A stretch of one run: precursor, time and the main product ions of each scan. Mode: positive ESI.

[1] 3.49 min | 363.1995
productMz 362.2386 I 10
productMz 363.1994 I 100

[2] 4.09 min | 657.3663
productMz 656.2783 I 1
productMz 657.3666 I 100

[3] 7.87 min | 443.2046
productMz 142.9368 I 22
productMz 195.0535 I 5
productMz 363.2479 I 10
productMz 443.2037 I 100

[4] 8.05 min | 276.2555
productMz 95.0584 I 9
productMz 107.0562 I 7
productMz 207.1850 I 34
productMz 208.1844 I 9
productMz 220.1924 I 19
productMz 221.1946 I 7
productMz 226.1985 I 12
productMz 233.2013 I 15
productMz 247.2139 I 9
productMz 276.2548 I 100

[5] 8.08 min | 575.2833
productMz 455.3340 I 6
productMz 456.3305 I 4
productMz 495.3304 I 6
productMz 575.2825 I 100

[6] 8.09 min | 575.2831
productMz 142.9393 I 6
productMz 149.0219 I 4
productMz 455.3339 I 16
productMz 495.3275 I 6
productMz 575.2840 I 100

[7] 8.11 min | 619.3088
productMz 499.3630 I 5
productMz 617.3638 I 6
productMz 619.3085 I 100

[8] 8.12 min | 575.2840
productMz 133.0859 I 7
productMz 455.3324 I 16
productMz 487.2356 I 4
productMz 495.3292 I 7
productMz 575.2823 I 100

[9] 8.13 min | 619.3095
productMz 499.3618 I 6
productMz 539.3535 I 3
productMz 619.3085 I 100

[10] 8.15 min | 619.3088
productMz 499.3590 I 9
productMz 500.3601 I 4
productMz 539.3507 I 2
productMz 617.3630 I 2
productMz 619.3087 I 100

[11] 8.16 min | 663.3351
productMz 543.3813 I 4
productMz 561.4044 I 2
productMz 661.3893 I 5
productMz 663.3352 I 100

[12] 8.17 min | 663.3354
productMz 543.3853 I 7
productMz 544.3932 I 4
productMz 563.4086 I 2
productMz 661.3866 I 2
productMz 663.3356 I 100

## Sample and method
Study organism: Homo sapiens
Mass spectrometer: maXis
Health: no asthma
Material: child mattress dust
Dataset: Mattress Dust
Tags: asthma
